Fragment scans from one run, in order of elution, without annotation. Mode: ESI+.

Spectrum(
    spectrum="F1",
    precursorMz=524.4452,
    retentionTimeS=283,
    msms={169.1399: 13, 197.0732: 18, 312.1432: 64, 313.1225: 8, 381.2531: 15, 382.1958: 5, 409.1915: 100, 410.2034: 22, 459.7772: 5, 477.8949: 4, 487.1425: 6, 516.8327: 5}
)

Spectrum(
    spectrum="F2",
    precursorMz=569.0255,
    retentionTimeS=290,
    msms={213.0280: 10, 228.1639: 9, 230.0531: 100, 231.0668: 15, 329.1304: 31, 330.1998: 7, 502.8155: 4, 549.1561: 8, 552.2566: 4, 560.1182: 5}
)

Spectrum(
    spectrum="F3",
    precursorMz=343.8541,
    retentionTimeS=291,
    msms={229.1123: 100, 230.1320: 9, 278.0721: 52, 320.7111: 6, 324.1628: 4}
)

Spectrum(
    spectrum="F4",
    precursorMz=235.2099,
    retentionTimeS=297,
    msms={105.0891: 11, 119.0531: 13, 131.1114: 20, 139.0303: 9, 144.0705: 11, 147.1168: 42, 151.1411: 16, 157.1144: 44, 159.1357: 100, 161.1429: 14, 175.1233: 55, 176.1019: 33, 179.0520: 11, 185.0534: 34, 189.1028: 76, 191.0685: 65, 193.0894: 26, 202.0960: 10, 203.0570: 56, 205.1048: 12, 207.0385: 23, 217.0899: 18}
)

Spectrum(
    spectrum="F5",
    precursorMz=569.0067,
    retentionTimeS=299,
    msms={213.0245: 17, 230.1106: 100, 231.0627: 64, 271.0323: 17, 329.1522: 31, 374.0454: 18, 492.1008: 18, 501.1568: 22, 501.7043: 24, 504.9628: 21, 506.1621: 32, 510.8313: 24, 518.4285: 22, 536.1755: 19, 545.6277: 22, 549.1075: 28, 550.0223: 44, 551.0660: 26, 552.1080: 43, 557.2131: 36, 558.1783: 26, 559.7687: 21}
)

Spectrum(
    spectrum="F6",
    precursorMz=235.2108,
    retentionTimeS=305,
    msms={131.1378: 22, 133.1145: 14, 139.0891: 12, 147.1211: 37, 151.1326: 19, 157.1383: 37, 159.1128: 100, 161.0568: 21, 165.1172: 13, 173.1114: 10, 175.0796: 52, 176.0612: 29, 179.0846: 13, 185.0787: 50, 189.1117: 80, 191.1047: 73, 193.1259: 31, 203.0883: 49, 205.1523: 11, 207.1378: 36, 215.1302: 12, 217.1071: 36}
)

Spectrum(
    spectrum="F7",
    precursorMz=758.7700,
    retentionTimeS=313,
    msms={344.1545: 31, 345.2220: 6, 588.2289: 100, 589.1940: 29, 590.1995: 7}
)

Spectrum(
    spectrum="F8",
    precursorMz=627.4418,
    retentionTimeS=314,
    msms={229.1434: 16, 365.3326: 8, 383.2108: 80, 384.2148: 13, 484.1983: 10, 495.2016: 5, 512.3509: 13, 527.7200: 100, 528.2179: 59, 528.7626: 32, 529.2354: 5, 530.1963: 6, 572.5089: 7, 579.8562: 5, 604.5698: 5, 607.5568: 5, 608.1417: 7, 608.4230: 6, 609.2441: 9, 610.2870: 9, 617.6620: 8, 618.7711: 8}
)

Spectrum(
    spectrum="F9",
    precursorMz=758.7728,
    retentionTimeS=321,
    msms={344.1509: 34, 345.1958: 7, 560.1766: 7, 588.2396: 100, 589.1694: 22, 711.5979: 4, 714.3235: 7, 739.3021: 7, 740.3186: 7}
)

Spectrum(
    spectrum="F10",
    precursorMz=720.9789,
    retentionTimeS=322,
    msms={412.3129: 24, 413.3147: 9, 414.2467: 25, 415.3195: 7, 574.2716: 37, 574.5673: 5, 575.3410: 27, 576.3036: 100, 577.3691: 23, 690.2725: 5, 701.0772: 6, 702.3291: 7, 704.4537: 24}
)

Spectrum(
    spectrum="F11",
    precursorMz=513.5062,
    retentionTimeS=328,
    msms={245.0699: 100, 246.0656: 16, 355.1383: 6, 356.1143: 7, 373.1220: 32, 374.1602: 4, 414.1945: 30, 414.6541: 15}
)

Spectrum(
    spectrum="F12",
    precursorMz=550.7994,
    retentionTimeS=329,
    msms={230.0861: 53, 231.0694: 8, 235.1390: 9, 245.0998: 11, 316.0575: 8, 360.0928: 8, 419.7103: 24, 444.1628: 7, 478.9587: 10, 479.1624: 16, 480.2547: 7, 491.3461: 6, 492.0927: 5, 497.2099: 33, 498.1496: 5, 507.1826: 100, 508.1882: 34, 527.0910: 5, 531.2142: 5, 532.2023: 8, 533.2526: 9, 541.7139: 10}
)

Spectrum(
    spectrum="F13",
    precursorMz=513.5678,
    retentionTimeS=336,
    msms={229.1212: 6, 234.0670: 5, 245.0950: 100, 246.1261: 5, 335.0783: 4, 344.1312: 29, 345.1617: 11, 355.1106: 6, 356.1086: 7, 373.1291: 27, 374.0791: 8, 414.1857: 26, 414.6770: 15, 418.3169: 4, 455.1738: 8, 467.2659: 8, 480.3305: 4, 486.3715: 5, 494.2203: 11, 495.2587: 7, 496.1686: 16, 497.1687: 7}
)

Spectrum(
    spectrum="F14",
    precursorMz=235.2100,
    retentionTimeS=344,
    msms={119.1513: 13, 131.0790: 15, 133.1220: 11, 144.0760: 19, 147.0949: 45, 151.1148: 18, 157.1256: 38, 159.0756: 100, 161.1006: 14, 165.0371: 10, 175.0854: 66, 176.0855: 47, 179.1404: 10, 185.0671: 43, 189.1291: 95, 191.1039: 78, 193.0935: 23, 202.0776: 10, 203.0791: 56, 205.1173: 12, 207.1783: 21, 217.1212: 16}
)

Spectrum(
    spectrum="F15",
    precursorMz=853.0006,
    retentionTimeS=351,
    msms={398.3391: 28, 706.4067: 100, 707.4279: 41, 708.3564: 15}
)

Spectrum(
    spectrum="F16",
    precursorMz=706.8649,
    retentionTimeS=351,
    msms={380.3238: 5, 398.3340: 37, 399.3666: 9, 560.3565: 100, 561.3293: 38, 562.3068: 7}
)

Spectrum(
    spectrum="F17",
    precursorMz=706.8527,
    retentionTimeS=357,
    msms={380.3081: 4, 398.3108: 39, 399.3465: 9, 560.3635: 100, 561.3324: 36, 562.3953: 7}
)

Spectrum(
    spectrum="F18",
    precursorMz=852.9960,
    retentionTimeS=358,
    msms={398.3496: 20, 399.3159: 5, 706.4253: 100, 707.3976: 44, 708.4131: 10}
)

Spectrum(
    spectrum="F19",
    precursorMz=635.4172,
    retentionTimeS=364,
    msms={599.2384: 15, 600.2520: 6, 617.2335: 100, 618.2248: 37, 619.2224: 6}
)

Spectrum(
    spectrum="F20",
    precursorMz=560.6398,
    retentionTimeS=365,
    msms={323.9907: 9, 366.3623: 11, 380.3279: 52, 383.2314: 15, 398.2762: 100, 399.3625: 33, 434.1425: 10, 435.1881: 11, 449.7950: 16, 472.1530: 11, 474.0406: 9, 487.0248: 9, 504.0451: 9, 512.8246: 12, 514.0599: 12, 519.2028: 8, 540.9326: 20, 541.2867: 14, 543.1285: 34, 543.3068: 9, 544.1819: 13, 558.7635: 9}
)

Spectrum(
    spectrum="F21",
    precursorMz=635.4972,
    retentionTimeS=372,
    msms={235.1749: 4, 442.2009: 5, 444.2524: 4, 534.1609: 5, 539.2411: 7, 581.2224: 5, 588.9908: 4, 599.2398: 18, 600.2021: 12, 601.1464: 4, 616.2448: 14, 617.2350: 100, 618.2198: 53, 619.2429: 21, 623.4910: 5}
)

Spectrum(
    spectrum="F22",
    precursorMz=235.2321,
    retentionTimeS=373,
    msms={117.0607: 6, 119.0966: 9, 131.1212: 25, 133.0989: 8, 139.0284: 9, 144.1027: 8, 147.1335: 38, 149.1260: 6, 157.1188: 33, 159.1116: 100, 161.1154: 7, 175.1163: 62, 176.0816: 25, 179.1139: 12, 185.0927: 40, 189.0975: 64, 191.1043: 54, 193.0802: 21, 203.0934: 50, 205.1018: 7, 207.1135: 24, 217.0974: 20}
)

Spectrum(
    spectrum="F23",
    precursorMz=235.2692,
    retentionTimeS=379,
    msms={119.1211: 15, 131.1140: 21, 133.0503: 10, 139.0597: 11, 141.0474: 9, 147.0550: 34, 151.1230: 10, 157.0924: 51, 159.1027: 100, 161.1642: 18, 173.0938: 9, 175.0705: 44, 176.1190: 31, 179.1007: 20, 185.0694: 42, 187.0936: 10, 189.1232: 64, 191.1447: 55, 193.1067: 20, 203.0912: 50, 207.1343: 27, 217.0561: 16}
)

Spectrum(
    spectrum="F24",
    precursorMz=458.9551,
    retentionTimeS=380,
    msms={263.1321: 5, 265.1736: 7, 283.2198: 8, 301.1750: 7, 305.1663: 7, 311.1782: 32, 313.1549: 5, 325.1735: 8, 335.1626: 7, 351.1719: 6, 353.1886: 14, 369.2056: 11, 371.2107: 23, 372.1969: 6, 405.2369: 6, 421.2002: 44, 422.2097: 5, 423.2728: 15, 439.2264: 100, 440.2287: 29, 441.2633: 42, 442.2304: 12}
)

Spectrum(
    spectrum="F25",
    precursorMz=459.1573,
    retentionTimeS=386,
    msms={285.1705: 16, 301.0825: 10, 311.1335: 9, 313.1568: 11, 329.2755: 10, 345.1539: 17, 353.0540: 10, 359.1507: 9, 371.1841: 23, 381.3010: 10, 387.1589: 10, 389.1516: 18, 390.1673: 13, 405.1935: 16, 421.2154: 21, 422.3127: 10, 423.2563: 57, 424.2766: 10, 439.2394: 82, 440.2602: 28, 441.2408: 100, 442.2410: 24}
)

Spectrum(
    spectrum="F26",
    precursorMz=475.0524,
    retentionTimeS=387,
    msms={279.1313: 7, 283.1886: 8, 317.1587: 8, 347.1976: 19, 357.1694: 9, 369.1239: 9, 385.1576: 21, 387.2008: 10, 393.2870: 12, 403.2034: 63, 404.2161: 16, 409.2449: 11, 419.2644: 10, 421.2322: 19, 437.2290: 26, 438.2455: 10, 439.2742: 48, 440.1620: 13, 455.2317: 99, 456.2444: 35, 457.2849: 100, 458.2732: 37}
)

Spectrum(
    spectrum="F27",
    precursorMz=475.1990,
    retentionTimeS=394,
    msms={311.2263: 11, 315.1436: 11, 317.1474: 11, 323.2171: 13, 327.1147: 12, 329.1839: 34, 351.1950: 29, 369.1816: 38, 381.1899: 34, 382.1488: 12, 385.1865: 13, 387.1771: 42, 421.2280: 30, 422.2396: 11, 429.2721: 38, 437.2114: 20, 439.2407: 79, 440.1923: 18, 455.1707: 43, 456.1989: 21, 457.2474: 100, 458.2955: 21}
)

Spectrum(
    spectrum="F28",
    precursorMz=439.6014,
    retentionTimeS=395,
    msms={243.1105: 6, 265.1290: 8, 279.1758: 7, 281.1752: 15, 283.1417: 16, 309.1550: 7, 311.1708: 17, 319.1239: 6, 341.1981: 6, 351.1378: 9, 363.1748: 5, 369.1953: 10, 381.2219: 6, 395.1584: 5, 402.2105: 6, 403.1801: 16, 409.2258: 6, 411.2729: 6, 420.1641: 15, 421.2378: 100, 422.2643: 21, 423.2491: 10}
)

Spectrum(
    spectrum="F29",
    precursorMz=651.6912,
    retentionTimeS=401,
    msms={256.0618: 9, 264.2193: 5, 278.1467: 6, 358.2384: 8, 386.1649: 7, 587.2894: 5, 597.2107: 7, 615.2366: 39, 616.2324: 13, 617.2398: 4, 633.2266: 100, 634.2355: 34, 635.2307: 7}
)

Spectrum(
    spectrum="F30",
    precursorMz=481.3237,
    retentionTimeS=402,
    msms={200.1041: 7, 240.0774: 13, 254.1285: 11, 268.2496: 9, 341.1085: 12, 346.2186: 9, 353.1981: 9, 383.9672: 8, 398.3554: 11, 408.1628: 25, 411.2487: 91, 412.1736: 22, 416.2069: 14, 427.1787: 12, 444.1611: 23, 445.2334: 20, 446.2384: 21, 462.2067: 100, 463.1674: 27, 463.3395: 10, 464.2232: 26, 465.3434: 7}
)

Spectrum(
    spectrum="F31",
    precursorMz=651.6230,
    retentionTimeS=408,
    msms={256.0574: 4, 344.1884: 12, 358.2867: 7, 386.2216: 5, 501.1772: 4, 517.2113: 5, 519.2654: 4, 535.1956: 5, 551.2398: 11, 553.3562: 4, 597.1764: 6, 603.2759: 6, 604.0825: 5, 605.2344: 8, 615.2258: 31, 616.1826: 20, 617.2495: 10, 621.2336: 6, 632.2792: 4, 633.2347: 100, 634.2138: 38, 635.1950: 19}
)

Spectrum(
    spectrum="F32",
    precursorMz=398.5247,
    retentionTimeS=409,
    msms={126.1446: 19, 128.0991: 18, 131.0908: 19, 133.1023: 24, 145.0460: 19, 147.0095: 15, 157.0873: 22, 159.0210: 19, 171.1384: 25, 197.0869: 29, 211.1773: 20, 253.1157: 40, 255.1823: 20, 327.2588: 53, 328.2340: 22, 352.2743: 16, 364.1918: 52, 379.0945: 37, 380.2445: 47, 381.1469: 24, 382.1924: 100, 383.2434: 32}
)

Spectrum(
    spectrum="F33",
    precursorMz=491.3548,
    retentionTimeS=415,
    msms={329.1759: 6, 347.1740: 100, 348.1279: 20, 365.1727: 16, 473.2424: 4, 475.2013: 6}
)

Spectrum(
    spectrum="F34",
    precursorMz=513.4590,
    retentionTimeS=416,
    msms={317.0873: 11, 387.1827: 100, 388.1679: 18, 443.1651: 11, 455.2159: 7, 476.2329: 5, 494.2724: 9, 495.2360: 11, 496.1877: 5}
)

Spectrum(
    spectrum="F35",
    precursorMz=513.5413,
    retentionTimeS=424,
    msms={387.2014: 100, 388.2109: 28, 396.1724: 4, 412.2411: 5, 460.2659: 9, 476.1332: 6, 478.2170: 21, 479.2254: 5, 494.2342: 12, 495.2166: 5, 496.1693: 29, 497.1856: 6}
)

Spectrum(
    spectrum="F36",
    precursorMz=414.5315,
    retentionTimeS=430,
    msms={360.2028: 14, 361.2304: 5, 378.1908: 69, 379.1893: 21, 396.1709: 100, 397.1579: 29}
)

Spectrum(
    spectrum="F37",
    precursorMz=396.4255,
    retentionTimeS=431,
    msms={147.1714: 5, 240.1210: 5, 252.0932: 7, 268.0886: 4, 350.2411: 7, 360.1613: 22, 361.1088: 9, 377.2167: 6, 378.1761: 100, 379.1641: 22}
)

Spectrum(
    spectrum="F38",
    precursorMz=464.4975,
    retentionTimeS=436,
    msms={268.1638: 4, 356.2283: 10, 374.1789: 15, 375.2062: 5, 392.1907: 41, 393.1755: 11, 400.2614: 7, 410.2191: 11, 418.3081: 6, 428.2341: 38, 429.2245: 11, 446.2510: 100, 447.2194: 31, 448.2346: 5}
)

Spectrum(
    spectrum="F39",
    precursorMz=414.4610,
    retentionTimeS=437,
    msms={193.1468: 9, 198.9561: 12, 231.1779: 13, 251.1155: 9, 273.0844: 9, 294.1158: 8, 298.1098: 47, 304.1159: 9, 312.1253: 13, 353.0626: 15, 355.1607: 14, 360.0774: 15, 378.2038: 100, 379.1765: 71, 382.2203: 17, 386.2169: 11, 393.0218: 14, 395.1949: 22, 396.2646: 89, 397.1771: 43, 397.8032: 18, 398.2010: 14}
)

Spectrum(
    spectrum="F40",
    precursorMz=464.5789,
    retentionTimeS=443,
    msms={172.1362: 4, 263.1534: 7, 264.1191: 4, 268.1387: 7, 270.1377: 5, 318.1461: 4, 356.1970: 7, 374.1875: 10, 392.2315: 41, 393.2484: 8, 394.2481: 7, 400.2585: 5, 410.2199: 15, 420.2412: 5, 428.2419: 32, 429.2359: 8, 430.1967: 11, 445.2377: 7, 446.2724: 100, 447.2703: 29, 448.2358: 27}
)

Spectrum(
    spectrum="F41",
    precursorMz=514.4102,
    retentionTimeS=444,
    msms={442.1811: 5, 460.2899: 16, 461.2490: 9, 478.2367: 49, 479.2202: 14, 496.2028: 100, 497.2110: 24}
)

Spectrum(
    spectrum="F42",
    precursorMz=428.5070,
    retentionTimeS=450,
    msms={364.2310: 4, 374.2187: 21, 375.2396: 6, 392.2144: 98, 393.2037: 31, 410.1925: 100, 411.2008: 23}
)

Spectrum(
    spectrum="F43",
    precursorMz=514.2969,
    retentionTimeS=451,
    msms={300.2015: 6, 441.1798: 9, 442.1843: 5, 447.1774: 11, 447.6951: 4, 459.1823: 8, 460.2306: 21, 461.2377: 5, 477.2030: 22, 478.2249: 39, 479.1807: 16, 495.2030: 25, 496.2106: 100, 497.2315: 38}
)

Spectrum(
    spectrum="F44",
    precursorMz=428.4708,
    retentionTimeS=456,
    msms={298.2141: 4, 374.2253: 22, 375.2134: 6, 391.2296: 6, 392.2024: 84, 393.2000: 33, 409.2685: 7, 410.1953: 100, 411.1988: 28}
)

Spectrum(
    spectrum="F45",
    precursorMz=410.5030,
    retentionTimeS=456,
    msms={356.1901: 6, 374.1871: 13, 392.1982: 100, 393.1660: 25}
)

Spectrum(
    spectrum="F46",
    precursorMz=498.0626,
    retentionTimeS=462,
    msms={426.2586: 8, 444.2758: 16, 445.2899: 8, 460.2755: 10, 462.2379: 64, 463.2439: 20, 478.2494: 30, 479.3346: 6, 480.2386: 100, 481.2221: 35}
)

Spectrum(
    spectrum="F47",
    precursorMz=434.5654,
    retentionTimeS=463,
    msms={172.0583: 7, 251.1640: 11, 252.1487: 5, 254.1147: 5, 268.1640: 7, 269.2064: 18, 270.1407: 6, 280.1285: 5, 324.1358: 8, 360.2453: 5, 362.1810: 28, 363.1737: 6, 370.2221: 7, 372.2440: 4, 374.2563: 4, 376.2172: 4, 388.2802: 17, 398.2237: 35, 399.2189: 14, 416.2509: 100, 417.2238: 33, 418.2343: 5}
)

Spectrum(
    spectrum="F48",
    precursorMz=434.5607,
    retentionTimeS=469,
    msms={172.0217: 4, 241.3037: 7, 251.1414: 6, 252.1093: 4, 266.1331: 5, 268.1176: 5, 269.1594: 17, 270.1646: 6, 278.1348: 5, 297.1970: 6, 306.1305: 4, 324.2094: 6, 344.1898: 10, 362.1908: 20, 363.2054: 4, 374.1986: 6, 388.2471: 13, 398.2693: 33, 399.1862: 11, 416.2259: 100, 417.2392: 27, 418.2776: 4}
)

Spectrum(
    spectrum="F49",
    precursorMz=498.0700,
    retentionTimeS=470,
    msms={376.2362: 4, 387.2085: 34, 388.2061: 75, 389.2248: 12, 426.2516: 9, 427.3167: 6, 442.2162: 9, 443.2391: 6, 444.2593: 22, 445.2144: 4, 460.2352: 29, 461.2572: 11, 462.2402: 51, 463.2360: 19, 478.2303: 81, 479.2360: 22, 480.2256: 100, 481.2096: 25}
)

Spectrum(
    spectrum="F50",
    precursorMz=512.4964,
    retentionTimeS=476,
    msms={356.1601: 5, 392.2182: 20, 394.1783: 27, 395.2639: 6, 410.1962: 39, 411.2065: 12, 412.1866: 12, 413.1930: 5, 414.2844: 6, 422.2312: 8, 430.2249: 6, 440.1909: 18, 458.2470: 25, 459.1833: 13, 460.1992: 5, 466.2853: 8, 476.2078: 55, 477.2284: 14, 478.0847: 7, 482.1588: 11, 494.2169: 100, 495.1967: 27}
)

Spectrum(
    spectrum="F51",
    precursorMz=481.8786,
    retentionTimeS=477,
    msms={264.1602: 5, 268.1715: 5, 278.1497: 5, 318.1580: 7, 334.1695: 13, 336.2066: 8, 380.1370: 5, 382.1891: 7, 384.1592: 6, 392.1993: 6, 400.2098: 11, 402.2661: 8, 410.1944: 42, 411.1738: 9, 418.2335: 6, 428.1906: 76, 429.1839: 23, 446.2161: 100, 447.2050: 32, 462.2390: 15, 464.2260: 62, 465.1923: 17}
)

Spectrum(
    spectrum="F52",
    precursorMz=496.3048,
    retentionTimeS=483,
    msms={364.2570: 7, 387.1587: 6, 416.2009: 4, 424.2391: 7, 434.2215: 5, 442.1832: 23, 443.2315: 8, 444.2290: 6, 460.1972: 51, 461.2388: 16, 462.1587: 5, 478.2234: 100, 479.1998: 23, 480.2220: 8}
)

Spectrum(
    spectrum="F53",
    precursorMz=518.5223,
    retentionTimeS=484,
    msms={238.0363: 45, 238.8716: 5, 260.7198: 5, 329.2869: 5, 338.1221: 6, 347.1960: 19, 348.1671: 6, 371.1118: 13, 426.1863: 6, 445.1486: 6, 454.0854: 7, 471.1783: 6, 472.1261: 11, 473.1346: 6, 474.1890: 8, 482.2109: 14, 483.2079: 13, 484.2383: 11, 491.1780: 8, 500.1680: 100, 501.1933: 33, 502.2260: 24}
)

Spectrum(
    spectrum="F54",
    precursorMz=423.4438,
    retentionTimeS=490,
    msms={217.1368: 16, 225.1386: 19, 255.0843: 19, 277.1539: 43, 281.1156: 20, 283.3259: 17, 295.1005: 100, 296.1100: 26, 297.1956: 18, 319.2150: 19, 321.1272: 15, 325.2718: 16, 333.1469: 15, 335.3000: 19, 351.1265: 76, 352.1429: 25, 369.1133: 91, 370.0876: 19, 395.2332: 20, 403.1949: 30, 404.1634: 32, 405.1805: 57}
)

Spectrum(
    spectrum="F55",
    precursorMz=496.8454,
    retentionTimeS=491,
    msms={278.1636: 5, 342.1901: 5, 398.2084: 5, 408.2529: 23, 426.2475: 37, 444.2513: 29, 462.2325: 100, 480.2309: 41}
)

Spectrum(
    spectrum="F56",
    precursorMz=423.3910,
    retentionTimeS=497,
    msms={215.1731: 10, 225.1476: 9, 267.2000: 11, 269.0665: 11, 279.0512: 23, 281.1270: 16, 283.1307: 12, 293.1893: 12, 297.1015: 21, 298.1198: 13, 299.1126: 11, 317.0749: 9, 335.1154: 24, 351.0974: 10, 353.1839: 31, 363.2145: 10, 369.1127: 9, 387.1255: 16, 404.2822: 13, 405.2373: 100, 406.1637: 13, 407.1625: 9}
)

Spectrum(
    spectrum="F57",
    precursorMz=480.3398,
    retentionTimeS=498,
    msms={344.2395: 5, 408.2371: 8, 426.2403: 18, 427.2129: 5, 442.2640: 5, 444.2428: 48, 445.2574: 13, 460.2755: 5, 462.2395: 100, 463.2021: 25}
)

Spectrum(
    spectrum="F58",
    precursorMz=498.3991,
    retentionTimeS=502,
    msms={408.2051: 9, 409.2342: 6, 426.2270: 20, 427.2401: 7, 444.2284: 36, 445.1990: 11, 462.2318: 100, 463.2510: 20, 480.2271: 36, 481.1870: 10}
)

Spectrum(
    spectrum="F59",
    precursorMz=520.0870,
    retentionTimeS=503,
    msms={326.1607: 5, 375.1371: 9, 393.1297: 14, 394.1760: 11, 409.1692: 44, 410.1904: 15, 411.1442: 58, 412.1653: 9, 416.1747: 100, 417.1415: 19, 427.1187: 5, 429.1374: 6, 457.2413: 6, 482.2298: 6, 484.1989: 26, 485.1604: 15, 487.1706: 6, 490.2686: 6, 500.2270: 74, 501.3116: 16, 502.1961: 95, 503.1752: 26}
)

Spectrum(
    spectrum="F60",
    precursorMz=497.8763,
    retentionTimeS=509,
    msms={264.1583: 5, 294.1832: 6, 346.2537: 12, 396.2739: 5, 398.2423: 6, 406.2275: 5, 414.2231: 4, 424.2337: 30, 425.2278: 13, 426.3304: 6, 442.2452: 49, 443.2435: 13, 444.2203: 14, 445.3032: 4, 460.2360: 100, 461.2141: 32, 462.2250: 30, 463.2351: 8, 478.2066: 67, 479.2363: 19, 480.2212: 16, 481.1712: 4}
)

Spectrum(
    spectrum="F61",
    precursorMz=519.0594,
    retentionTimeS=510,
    msms={391.1615: 6, 409.1652: 68, 410.1855: 14, 411.1262: 8, 416.2094: 11, 427.1754: 5, 482.2107: 8, 483.2290: 4, 485.1967: 10, 500.1991: 100, 501.2801: 19, 502.1483: 14, 502.3076: 4}
)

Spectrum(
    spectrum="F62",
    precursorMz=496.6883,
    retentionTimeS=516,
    msms={264.1397: 14, 278.1741: 6, 294.2081: 6, 346.2181: 13, 398.2496: 11, 406.1835: 6, 408.2260: 15, 415.2415: 12, 416.2448: 18, 417.2576: 6, 424.2205: 43, 425.2251: 14, 426.2219: 20, 442.2367: 57, 443.2387: 19, 444.2611: 30, 460.2212: 100, 461.2009: 23, 462.2302: 52, 478.2175: 60, 479.2299: 20, 480.2234: 22}
)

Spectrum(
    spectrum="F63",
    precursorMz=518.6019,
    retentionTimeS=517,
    msms={391.1864: 9, 409.1791: 98, 410.1938: 24, 411.1910: 7, 416.2267: 7, 426.2430: 5, 427.1581: 9, 471.0792: 7, 482.2382: 10, 483.2287: 4, 485.1749: 10, 500.2157: 100, 501.2434: 29, 502.2035: 14}
)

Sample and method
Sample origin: Fungi
Acquired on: amaZon X
Preparation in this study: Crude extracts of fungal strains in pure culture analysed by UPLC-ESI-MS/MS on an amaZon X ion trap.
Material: crude extract of pure fungal culture
Setting: root endosphere isolate
Method: UPLC-ESI-MS/MS, amaZon X
Dataset: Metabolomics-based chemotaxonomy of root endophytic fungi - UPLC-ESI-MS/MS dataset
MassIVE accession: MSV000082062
